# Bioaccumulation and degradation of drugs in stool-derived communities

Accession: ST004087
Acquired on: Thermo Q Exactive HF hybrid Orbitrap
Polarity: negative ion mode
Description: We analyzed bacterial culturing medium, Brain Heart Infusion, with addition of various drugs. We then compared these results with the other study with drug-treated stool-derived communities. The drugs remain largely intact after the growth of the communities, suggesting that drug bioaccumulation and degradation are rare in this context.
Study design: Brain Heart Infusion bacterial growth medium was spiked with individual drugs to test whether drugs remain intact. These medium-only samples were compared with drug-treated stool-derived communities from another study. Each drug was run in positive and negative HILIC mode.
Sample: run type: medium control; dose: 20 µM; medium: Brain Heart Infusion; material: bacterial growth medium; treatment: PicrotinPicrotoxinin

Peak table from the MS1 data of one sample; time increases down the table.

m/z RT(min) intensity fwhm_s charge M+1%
261.099 2.76 2.2e5 2 - -
351.142 2.76 1.7e5 5 - -
209.066 2.76 1.1e6 3 - -
341.109 2.76 4.3e5 2 - -
324.120 2.76 2.4e5 2 - -
455.102 2.76 1.9e5 2 - -
343.235 2.76 1.8e5 2 - -
657.322 2.76 1.7e5 2 - -
377.086 2.76 1.3e5 2 - -
746.357 2.77 4.5e5 3 1 56
506.274 2.77 3.1e5 3 - -
444.210 2.77 2.8e5 8 - -
716.349 2.77 2.4e5 2 - -
420.235 2.77 2.4e5 3 - -
325.017 2.77 1.8e5 3 - -
355.235 2.77 1.5e5 3 - -
357.105 2.77 1.3e5 2 - -
210.991 2.78 1.4e6 2 - -
284.137 2.78 1.2e6 2 1 10
166.034 2.78 5.0e5 2 - -
270.121 2.78 4.2e5 2 - -
430.194 2.78 4.1e5 5 - -
251.078 2.78 4.0e5 2 - -
224.077 2.78 3.1e5 3 - -
473.153 2.78 2.2e5 3 - -
583.201 2.78 2.1e5 2 - -
307.115 2.78 2.1e5 3 - -
452.179 2.78 1.9e5 3 - -
366.215 2.78 1.5e5 2 - -
645.311 2.78 1.4e5 5 1 49
408.172 2.78 1.3e5 2 - -
229.083 2.79 1.1e6 2 - -
224.023 2.79 6.6e5 3 - -
572.115 2.79 4.5e5 2 1 23
691.235 2.79 3.7e5 2 1 31
500.237 2.79 3.5e5 3 - -
385.257 2.79 2.7e5 3 - -
216.110 2.79 2.0e5 2 - -
168.981 2.79 1.8e5 2 - -
517.214 2.79 1.3e6 2 1 28
387.189 2.79 9.8e5 2 - -
428.215 2.79 6.2e5 2 1 18
320.173 2.79 6.1e5 2 - -
338.184 2.79 4.6e5 2 - -
263.071 2.79 3.8e5 3 - -
327.168 2.79 2.0e5 2 - -
421.246 2.79 1.7e5 2 - -
444.174 2.79 1.7e5 2 - -
343.162 2.79 1.6e5 2 - -
75.525 2.79 1.5e5 2 - -
339.087 2.79 1.4e5 2 - -
75.526 2.79 1.3e5 2 - -
201.088 2.80 1.5e6 2 - -
504.148 2.80 1.0e6 4 1 28
188.104 2.80 5.5e5 2 - -
369.043 2.80 4.1e5 2 - -
513.232 2.80 3.9e5 2 - -
353.183 2.80 3.4e5 2 - -
180.077 2.80 3.0e5 2 - -
287.136 2.80 3.0e5 5 - -
406.183 2.80 2.9e5 4 - -
216.052 2.80 2.7e5 5 - -
264.109 2.80 2.4e5 4 - -
361.173 2.80 2.3e5 5 - -
303.083 2.80 2.3e5 5 - -
101.071 2.80 2.2e5 2 - -
331.178 2.80 2.1e5 2 - -
200.056 2.80 2.1e5 9 - -
435.237 2.80 1.9e5 2 - -
278.088 2.80 1.8e5 2 - -
379.136 2.80 1.8e5 2 - -
446.191 2.80 1.8e5 2 - -
381.153 2.80 1.3e5 2 - -
292.167 2.81 1.5e6 3 - -
74.024 2.81 1.5e6 2 - -
499.253 2.81 1.4e6 2 1 26
373.173 2.81 1.3e6 3 1 11
253.131 2.81 1.2e6 2 - -
392.114 2.81 9.1e5 2 1 18
290.136 2.81 8.6e5 2 - -
72.008 2.81 6.3e5 2 - -
431.179 2.81 6.1e5 5 1 28
429.199 2.81 6.0e5 4 - -
238.987 2.81 5.8e5 3 - -
180.981 2.81 4.7e5 3 - -
549.089 2.81 4.0e5 2 - -
325.053 2.81 3.4e5 2 - -
474.221 2.81 2.7e5 5 - -
278.125 2.81 2.6e5 4 - -
105.031 2.81 2.2e5 2 - -
571.274 2.81 2.1e5 2 - -
357.226 2.81 2.1e5 5 - -
185.006 2.81 1.5e5 2 - -
403.149 2.81 1.0e6 2 - -
546.735 2.81 7.3e5 2 - -
586.285 2.81 7.1e5 2 - -
389.168 2.81 6.9e5 5 - -
604.248 2.81 4.8e5 4 - -
295.094 2.81 4.1e5 2 - -
445.194 2.81 3.0e5 3 - -
573.254 2.81 3.0e5 2 - -
447.210 2.81 2.9e5 3 - -
529.263 2.81 1.8e5 2 - -
191.011 2.82 1.0e6 8 - -
246.110 2.82 6.8e5 4 - -
502.216 2.82 5.1e5 3 - -
279.018 2.82 5.1e5 2 - -
191.003 2.82 4.7e5 5 - -
95.024 2.82 4.4e5 2 - -
335.146 2.82 2.7e5 3 - -
404.187 2.82 2.5e5 4 - -
405.071 2.82 2.4e5 2 - -
368.194 2.82 1.5e5 6 - -
138.984 2.83 1.5e6 2 - -
191.030 2.83 1.5e6 4 - -
183.970 2.83 1.3e6 2 - -
147.042 2.83 1.2e6 2 - -
87.008 2.83 1.1e6 7 - -
129.019 2.83 9.8e5 2 - -
195.992 2.83 9.4e5 2 - -
293.099 2.83 8.9e5 2 - -
315.081 2.83 6.7e5 2 - -
374.169 2.83 6.4e5 2 - -
629.309 2.83 5.9e5 2 1 42
383.114 2.83 5.7e5 2 - -
146.542 2.83 5.5e5 2 - -
201.981 2.83 5.4e5 2 - -
145.551 2.83 5.4e5 2 - -
88.987 2.83 5.3e5 3 - -
111.019 2.83 5.3e5 5 - -
297.086 2.83 5.2e5 2 - -
393.994 2.83 5.0e5 2 - -
85.028 2.83 4.8e5 5 - -
345.050 2.83 4.6e5 3 - -
365.157 2.83 4.5e5 2 - -
182.996 2.83 4.4e5 3 - -
132.042 2.83 3.8e5 2 - -
160.061 2.83 3.6e5 3 - -
260.039 2.83 3.3e5 2 - -
191.763 2.83 3.1e5 5 - -
419.131 2.83 3.0e5 3 - -
303.963 2.83 2.9e5 2 - -
94.994 2.83 2.6e5 2 - -
261.073 2.83 2.5e5 2 - -
364.119 2.83 1.8e5 3 - -
382.173 2.83 1.7e5 6 - -
464.189 2.83 1.5e5 4 - -
344.147 2.83 1.4e5 4 - -
280.104 2.83 1.5e6 3 1 16
239.077 2.83 1.5e6 2 - -
417.163 2.83 1.2e6 2 - -
220.082 2.83 1.1e6 2 - -
193.035 2.83 6.8e5 5 - -
345.142 2.83 6.0e5 2 - -
602.196 2.83 5.4e5 2 - -
253.014 2.83 5.2e5 2 - -
443.080 2.83 3.5e5 2 - -
365.120 2.83 3.4e5 2 - -
262.057 2.83 3.3e5 2 - -
289.068 2.83 3.3e5 3 - -
267.072 2.83 2.5e5 3 - -
416.179 2.83 2.1e5 2 - -
532.227 2.83 1.7e5 3 - -
71.013 2.83 1.6e5 4 - -
228.099 2.84 1.5e6 2 - -
174.088 2.84 1.3e6 2 - -
131.082 2.84 4.5e5 2 - -
361.102 2.84 4.2e5 2 - -
337.126 2.84 3.4e5 3 - -
326.109 2.84 1.4e5 3 - -
318.131 2.85 1.2e6 3 1 15
393.152 2.85 9.0e5 3 - -
308.099 2.85 7.2e5 3 - -
202.083 2.85 7.0e5 2 - -
456.210 2.85 6.8e5 3 - -
343.210 2.85 6.2e5 3 - -
329.220 2.85 4.1e5 5 - -
324.168 2.85 3.7e5 4 - -
190.035 2.85 2.7e5 4 - -
171.006 2.85 8.5e5 2 - -
276.120 2.85 5.6e5 3 - -
293.049 2.85 5.1e5 2 - -
423.152 2.85 2.3e5 2 - -
215.033 2.85 2.2e5 2 - -
99.925 2.85 1.5e5 3 - -
319.115 2.85 1.4e5 3 - -
523.325 2.86 1.1e6 3 1 29
559.199 2.86 5.9e5 2 - -
511.098 2.86 5.9e5 2 - -
701.274 2.86 5.3e5 1 - -
513.122 2.86 4.3e5 1 - -
385.173 2.86 4.0e5 2 - -
235.076 2.86 3.4e5 2 - -
537.168 2.86 2.9e5 2 - -
415.184 2.86 1.9e5 5 - -
711.406 2.86 1.4e5 2 - -
341.109 2.87 1.4e6 2 1 19
210.991 2.87 1.2e6 2 - -
377.086 2.87 1.2e6 2 - -
547.227 2.87 1.1e6 2 2 39
545.184 2.87 9.2e5 2 1 26
315.204 2.87 7.7e5 3 1 14
729.232 2.87 7.5e5 2 - -
346.056 2.87 7.2e5 2 - -
228.064 2.87 7.0e5 3 - -
459.045 2.87 6.0e5 2 - -
415.231 2.87 5.3e5 3 - -
96.778 2.87 5.2e5 2 - -
250.093 2.87 4.8e5 4 - -
473.163 2.87 4.6e5 2 - -
379.083 2.87 4.0e5 2 - -
96.780 2.87 3.8e5 2 - -
601.212 2.87 3.4e5 2 - -
401.168 2.87 2.9e5 3 - -
533.136 2.87 2.6e5 2 - -
122.072 2.87 2.6e5 2 - -
358.173 2.87 2.6e5 2 - -
311.038 2.87 2.4e5 2 - -
168.042 2.87 2.2e5 2 - -
475.131 2.87 2.2e5 2 - -
499.180 2.87 2.2e5 2 - -
504.232 2.87 2.0e5 2 - -
159.077 2.87 1.8e5 2 - -
166.062 2.87 1.7e5 2 - -
521.173 2.87 1.6e5 2 - -
592.210 2.87 1.5e5 2 - -
576.254 2.87 1.5e5 2 - -
446.190 2.87 1.3e5 2 - -
132.923 2.87 1.3e5 3 - -
320.146 2.87 1.2e5 2 - -
432.210 2.87 1.2e5 3 - -
403.184 2.87 1.2e6 6 - -
589.210 2.87 1.1e6 2 1 28
431.104 2.87 1.1e6 3 1 16
558.216 2.87 8.6e5 2 - -
354.179 2.87 6.9e5 3 1 15
722.301 2.87 6.5e5 2 1 38
373.192 2.87 4.8e5 3 - -
598.285 2.87 4.2e5 2 1 32
414.200 2.87 4.2e5 2 - -
167.997 2.87 3.5e5 2 - -
173.926 2.87 3.1e5 3 - -
745.301 2.87 2.3e5 2 - -
557.258 2.87 1.8e5 2 - -
412.257 2.87 1.7e5 5 - -
416.252 2.87 1.7e5 5 - -
304.145 2.87 1.4e5 2 - -
441.035 2.87 1.3e5 2 - -
444.229 2.88 1.6e6 3 1 24
433.194 2.88 8.7e5 2 - -
518.173 2.88 4.7e5 2 - -
419.179 2.88 3.1e5 3 - -
559.237 2.88 3.0e5 3 - -
447.174 2.88 2.6e5 4 - -
276.139 2.88 2.5e5 3 - -
373.221 2.88 2.5e5 3 - -
396.189 2.88 2.2e5 2 - -
422.178 2.88 1.7e5 2 - -
665.146 2.88 1.6e5 2 - -
400.231 2.88 1.6e5 5 - -
580.251 2.88 1.3e5 3 - -
346.126 2.89 1.5e6 2 1 11
323.029 2.89 8.0e5 3 - -
304.115 2.89 5.5e5 3 - -
178.072 2.89 5.0e5 2 - -
544.226 2.89 3.5e5 4 - -
460.205 2.89 3.4e5 7 - -
329.147 2.89 3.2e5 3 - -
343.162 2.89 2.5e5 3 - -
375.152 2.89 1.8e5 5 - -
348.142 2.89 1.7e5 2 - -
487.216 2.89 1.6e5 4 - -
395.131 2.89 1.4e5 3 - -
201.124 2.89 1.3e5 6 - -
272.173 2.90 1.3e6 3 1 14
246.109 2.90 6.7e5 2 - -
473.091 2.90 6.5e5 2 - -
253.131 2.90 6.2e5 2 - -
677.339 2.90 3.7e5 2 - -
206.067 2.90 3.4e5 3 - -
329.194 2.90 2.2e5 2 - -
547.289 2.90 1.9e5 2 - -
218.067 2.90 1.9e5 4 - -
71.013 2.90 1.7e5 5 - -
140.011 2.90 1.5e5 2 - -
273.121 2.90 1.3e5 2 - -
115.003 2.90 8.6e5 2 - -
161.056 2.90 7.8e5 5 - -
114.019 2.90 4.7e5 2 - -
373.066 2.90 4.6e5 2 - -
405.071 2.90 3.3e5 4 - -
371.157 2.90 3.1e5 2 - -
236.023 2.90 2.5e5 3 - -
166.965 2.90 2.2e5 3 - -
336.168 2.90 1.8e5 2 - -
362.023 2.90 1.7e5 2 - -
415.124 2.91 3.8e5 2 - -
185.056 2.91 3.3e5 3 - -
210.962 2.91 3.1e5 2 - -
133.027 2.91 2.8e5 2 - -
370.150 2.91 2.7e5 2 - -
178.884 2.91 2.3e5 2 - -
198.991 2.91 2.0e5 2 - -
543.242 2.91 2.0e5 2 - -
457.135 2.91 1.6e5 2 - -
617.243 2.91 1.5e5 2 - -
322.045 2.92 1.5e6 2 1 9
190.969 2.92 1.4e6 5 - -
483.294 2.92 1.2e6 2 1 27
303.131 2.92 7.8e5 3 - -
342.144 2.92 7.7e5 2 - -
443.632 2.92 7.5e5 2 2 27
158.925 2.92 6.5e5 2 - -
202.083 2.92 5.5e5 3 - -
581.271 2.92 4.9e5 2 - -
308.162 2.92 4.9e5 2 - -
294.928 2.92 4.5e5 2 - -
257.125 2.92 4.2e5 3 - -
257.114 2.92 4.0e5 2 - -
178.940 2.92 3.6e5 2 - -
420.022 2.92 3.6e5 2 - -
264.147 2.92 3.4e5 2 - -
488.878 2.92 3.3e5 2 - -
543.690 2.92 3.1e5 2 2 39
355.103 2.92 2.9e5 2 - -
376.136 2.92 2.5e5 3 - -
469.134 2.92 2.5e5 2 - -
204.015 2.92 2.4e5 2 - -
401.215 2.92 2.4e5 5 - -
300.060 2.92 1.8e5 2 - -
73.230 2.92 1.8e5 2 - -
310.152 2.92 1.8e5 3 - -
678.342 2.92 1.6e5 2 - -
164.957 2.92 4.0e5 3 - -
401.108 2.92 3.8e5 2 - -
112.936 2.92 3.2e5 2 - -
412.113 2.92 2.6e5 3 - -
314.906 2.92 2.6e5 2 - -
412.882 2.92 2.4e5 2 - -
216.928 2.92 2.4e5 3 - -
331.055 2.92 2.3e5 3 - -
97.237 2.92 2.1e5 2 - -
251.115 2.92 2.0e5 4 - -
364.065 2.92 1.8e5 2 - -
355.091 2.92 1.8e5 2 - -
301.188 2.93 3.1e5 5 - -
277.033 2.93 1.5e5 2 - -
270.157 2.93 1.4e5 3 - -
369.058 2.94 8.6e5 2 - -
383.059 2.94 7.9e5 2 - -
300.049 2.94 7.0e5 2 - -
433.158 2.94 4.8e5 3 - -
423.163 2.94 3.8e5 3 2 65
199.001 2.94 3.3e5 3 - -
330.071 2.94 2.9e5 3 - -
597.194 2.94 1.4e5 2 - -
274.105 2.94 9.2e5 3 - -
673.270 2.94 6.1e5 3 1 36
543.171 2.94 5.8e5 1 - -
328.174 2.94 5.5e5 2 - -
404.131 2.94 3.2e5 2 - -
293.099 2.94 3.0e5 3 - -
262.105 2.94 2.7e5 3 - -
297.083 2.94 2.7e5 2 - -
673.318 2.94 2.5e5 3 - -
248.078 2.94 2.4e5 2 - -
207.051 2.94 1.3e5 9 - -
469.278 2.95 1.5e6 3 1 23
309.132 2.95 1.5e6 2 - -
174.101 2.95 1.4e6 2 - -
308.099 2.95 1.3e6 2 1 15
445.193 2.95 1.3e6 2 1 11
393.222 2.95 1.3e6 2 - -
246.073 2.95 1.1e6 2 - -
259.105 2.95 9.5e5 2 - -
619.306 2.95 6.9e5 1 - -
180.148 2.95 6.2e5 2 - -
444.247 2.95 5.9e5 3 - -
362.121 2.95 4.8e5 4 - -
521.328 2.95 4.6e5 2 - -
420.174 2.95 4.3e5 2 - -
93.045 2.95 3.5e5 2 - -
165.040 2.95 3.1e5 3 - -
351.141 2.95 2.7e5 2 - -
110.072 2.95 2.5e5 3 - -
531.279 2.95 2.2e5 3 - -
307.115 2.95 2.1e5 3 - -
188.067 2.96 1.3e6 2 - -
292.115 2.96 9.9e5 2 - -
266.088 2.96 8.8e5 4 - -
156.077 2.96 8.3e5 2 - -
345.214 2.96 8.0e5 3 - -
195.051 2.96 7.9e5 3 - -
155.059 2.96 5.9e5 2 - -
89.024 2.96 5.5e5 7 - -
236.078 2.96 4.6e5 4 - -
61.987 2.96 3.3e5 9 - -
250.093 2.96 3.1e5 3 - -
317.110 2.96 2.9e5 5 - -
387.153 2.96 2.7e5 3 - -
